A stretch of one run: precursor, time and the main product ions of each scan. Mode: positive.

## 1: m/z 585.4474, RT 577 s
strong (>30%): 585.450
medium (5-30%): 529.394 529.341 158.962
weak (<5%): 334.173 333.158 297.265 258.980 226.953 200.949 107.972

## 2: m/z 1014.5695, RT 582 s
strong (>30%): 811.603 810.603
medium (5-30%): 878.582 812.541 811.485 809.596 809.554 808.589 808.538 807.510 752.511 751.538 751.462 749.516 627.523 605.549 352.876 265.245 226.951 218.925 200.954 146.983
weak (<5%): 1011.797 879.541 811.390 753.517 748.591 598.839 540.843 472.903 463.205 367.153 336.929 270.982 216.910 158.966

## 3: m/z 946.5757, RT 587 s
strong (>30%): 811.609 810.596 752.522 751.525 146.981
medium (5-30%): 944.805 944.727 943.731 813.610 812.620 812.542 812.501 811.539 811.379 810.445 809.592 808.571 808.467 796.598 753.533 751.466 751.369 750.530 749.493 628.541 627.522 606.407 605.562 605.527 603.551 526.241 472.899 420.885 336.935 226.951 200.958

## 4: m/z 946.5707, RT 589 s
strong (>30%): 943.784 811.600 810.591 751.518 627.527 146.984
medium (5-30%): 944.759 812.597 812.548 811.509 810.420 809.572 808.576 752.554 752.512 751.454 749.512 686.452 685.429 628.525 627.477 625.524 605.558 526.245 463.218 404.910 336.927 285.128 284.915 283.166 265.258 226.952 217.925 216.921 164.996 158.969

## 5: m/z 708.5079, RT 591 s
strong (>30%): 663.438 608.391 607.384 552.329 551.326 496.259 495.263 439.202
medium (5-30%): 708.503 705.588 665.467 664.463 609.381 553.279 552.224 551.228 496.172 440.201 437.195 158.967
weak (<5%): 664.340 383.140 310.914 307.117 301.003 298.025 200.953

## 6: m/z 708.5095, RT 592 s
strong (>30%): 663.444 607.396 552.323 551.323 496.268 495.258 495.212
medium (5-30%): 708.511 706.600 705.595 665.437 664.441 663.386 609.402 608.395 608.284 607.310 607.260 553.322 551.218 497.272 496.223 495.122 444.371 439.197 439.158 383.140 300.993 244.982 231.092 226.950 216.917 200.956 184.081 158.967 135.000

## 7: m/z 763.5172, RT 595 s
strong (>30%): 184.074
medium (5-30%): 763.508 463.226 459.249 457.237 437.210 226.953 216.929 185.078 158.968 102.129 101.075
weak (<5%): 472.883 460.178 457.069 441.220 422.899 392.277 362.925 354.899 340.292 339.296 323.152 216.873 200.952 195.005 186.066 124.999 120.972

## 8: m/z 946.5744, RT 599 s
strong (>30%): 811.610 810.595 751.524 627.530 146.982
medium (5-30%): 944.809 944.751 943.799 943.742 943.684 812.635 812.525 811.484 811.390 810.468 809.593 808.582 752.542 752.455 751.441 749.497 663.503 628.535 627.490 627.443 625.532 606.560 605.537 472.873 404.917 336.913 226.952 216.922 200.957 164.992 158.964

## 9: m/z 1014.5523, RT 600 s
strong (>30%): 811.600 810.596
medium (5-30%): 880.585 812.582 812.524 811.660 811.488 810.480 809.583 809.504 808.581 808.488 752.554 752.461 751.528 751.407 749.522 749.484 687.455 686.433 685.439 628.516 627.496 627.440 605.520 472.908 439.270 404.915 355.297 351.246 350.238 270.988 226.952 216.926 146.983 146.961

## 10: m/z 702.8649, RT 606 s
strong (>30%): 226.950
medium (5-30%): 700.579 418.342 418.289 373.236 371.213 362.929 294.937 227.957 158.965
weak (<5%): 404.861 335.255 331.190 289.131 261.971 210.124 200.952

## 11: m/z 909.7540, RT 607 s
strong (>30%): 627.500 226.954
medium (5-30%): 907.692 907.629 907.496 782.617 654.594 637.501 629.510 628.503 627.386 604.505 566.856 500.909 498.906 463.232 430.906 416.908 362.923 350.244 345.244 345.199 308.927 305.985 305.261 294.950 294.903 286.991 283.016 277.223 270.966 226.898 223.131 197.067 158.969 151.124

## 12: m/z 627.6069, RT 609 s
strong (>30%): 627.616 226.951
medium (5-30%): 625.633 625.285 624.632 340.351 289.151 270.961 218.914 216.923 200.953 176.050 158.965
weak (<5%): 421.216 362.911 359.029 311.291 311.262 287.158 286.995 283.257 277.218 216.875 135.137 123.075

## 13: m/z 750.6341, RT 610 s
strong (>30%): 750.635 362.304
medium (5-30%): 363.309 226.953 184.069
weak (<5%): 748.637 747.599 747.486 705.515 649.518 449.345 408.960 384.241 364.304 362.222 353.258 270.964 264.269 216.922 185.079 140.068 121.104

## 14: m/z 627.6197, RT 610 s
strong (>30%): 627.619
medium (5-30%): 625.606 625.549 354.996 341.315 340.362 311.279 255.247 226.949 226.909 218.917 216.923 200.953 176.064 158.965 149.025

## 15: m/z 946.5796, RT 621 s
strong (>30%): 811.599 810.598 751.530 146.982
medium (5-30%): 944.726 943.797 943.727 819.521 813.609 812.607 809.596 809.514 808.550 752.523 752.454 749.506 664.503 628.540 627.523 625.494 606.544 605.570 605.518 605.479 472.911 437.198 404.930 404.864 362.921 336.921 325.215 270.974 226.952 200.953 200.924 158.965

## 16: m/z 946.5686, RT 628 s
strong (>30%): 811.596 810.602 751.526 146.982
medium (5-30%): 943.757 812.598 812.537 811.494 810.421 810.341 809.593 809.538 808.566 808.469 753.554 753.479 752.520 752.447 750.521 749.509 628.530 627.497 625.526 606.561 605.550 548.922 472.902 404.901 379.243 336.931 270.976 270.951 226.952 216.920 200.952 158.955

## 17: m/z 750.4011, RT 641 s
strong (>30%): 711.383 710.382 709.374
medium (5-30%): 747.619 712.359 711.238 363.300 362.303 362.267 360.290 226.949 216.926 200.957 184.068 158.962
weak (<5%): 709.232 437.129 391.806 385.291 382.265 275.898 234.976 226.222 135.002

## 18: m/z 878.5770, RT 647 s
strong (>30%): 811.602 810.590 751.517 627.530 605.553 146.986
medium (5-30%): 813.615 812.607 812.567 812.491 811.516 809.560 809.522 808.559 808.511 753.520 752.526 752.456 749.508 749.468 629.513 628.534 626.487 625.510 606.556 606.522 467.258 336.929 336.899 294.943 271.987 270.963 226.956 216.921 200.956 109.105

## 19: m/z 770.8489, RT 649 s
strong (>30%): 226.952
medium (5-30%): 460.242 459.244 362.916 294.937 184.073 158.967
weak (<5%): 768.534 733.493 709.455 459.180 430.933 429.251 342.290 337.068 315.202 252.151 228.953 200.961 195.004 158.939 146.984 146.964

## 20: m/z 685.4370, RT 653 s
strong (>30%): 685.446 317.203
medium (5-30%): 620.526 620.494 619.534 429.368 365.940 343.231 318.218 318.177 226.960 216.924 200.951 158.961 135.004

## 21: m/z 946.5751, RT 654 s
strong (>30%): 811.602 810.608 226.956 146.984
medium (5-30%): 944.757 943.761 812.604 812.532 811.556 811.494 810.410 809.599 808.601 808.533 752.523 751.531 751.416 750.515 749.417 687.446 628.547 627.540 625.497 609.130 605.558 472.886 406.937 336.922 306.903 270.974 268.962 226.922 200.952 168.190 135.009 121.106

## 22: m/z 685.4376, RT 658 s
strong (>30%): 685.438 317.210
medium (5-30%): 619.538 349.051 343.128 312.994 280.997 274.871 264.298 226.946 210.129 200.959 158.957

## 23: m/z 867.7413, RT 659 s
strong (>30%): 867.735
medium (5-30%): 865.736 864.757 864.683 810.602 751.518 587.477 586.468 585.470 558.480 362.911 303.225 226.952 193.153 146.983
weak (<5%): 811.618 797.602 796.562 752.556 627.516 608.465 583.471 582.438 559.479 392.936 362.940 336.914 306.257 304.248 304.219 243.937 206.152 166.109 135.003 133.101 123.072

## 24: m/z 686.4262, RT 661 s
strong (>30%): 317.212
medium (5-30%): 619.517 370.370 366.143 349.067 321.237 321.177 270.974 239.093 226.947

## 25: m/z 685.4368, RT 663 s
strong (>30%): 685.432
medium (5-30%): 683.706 374.242 319.216 319.185 317.209 226.956 208.901 200.958 158.965

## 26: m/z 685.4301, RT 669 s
strong (>30%): 685.435
medium (5-30%): 683.633 620.520 423.323 343.168 319.223 317.209 317.181 305.236 226.955 199.961 190.128 154.137

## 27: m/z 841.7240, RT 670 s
strong (>30%): 841.715 226.952
medium (5-30%): 839.708 838.772 838.674 585.476 559.475 559.433 558.452 532.466 511.222 498.905 435.179 430.917 362.930 303.228 302.203 294.946 227.958 200.948 162.049 161.130 158.968 95.068
weak (<5%): 632.544 586.477 581.449 438.285 431.318 430.833 361.884 344.216 324.988 95.083

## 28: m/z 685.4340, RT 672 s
strong (>30%): 685.438
medium (5-30%): 683.603 410.864 319.226 318.192 317.211 279.171 226.942 175.043
weak (<5%): 391.299 349.057 200.943 158.968 151.076 135.000

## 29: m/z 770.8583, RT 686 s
strong (>30%): 226.953
medium (5-30%): 430.908 362.927 294.942 227.956 184.074 158.968
weak (<5%): 768.618 500.986 499.914 459.233 363.298 228.960 226.885 184.046 162.051 120.973

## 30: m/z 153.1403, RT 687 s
strong (>30%): 153.139
medium (5-30%): 125.113 111.096 96.085
weak (<5%): 112.115

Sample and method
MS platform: maXis
Method: positive mode LC-MS/MS, maXis
Run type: blank
Dataset: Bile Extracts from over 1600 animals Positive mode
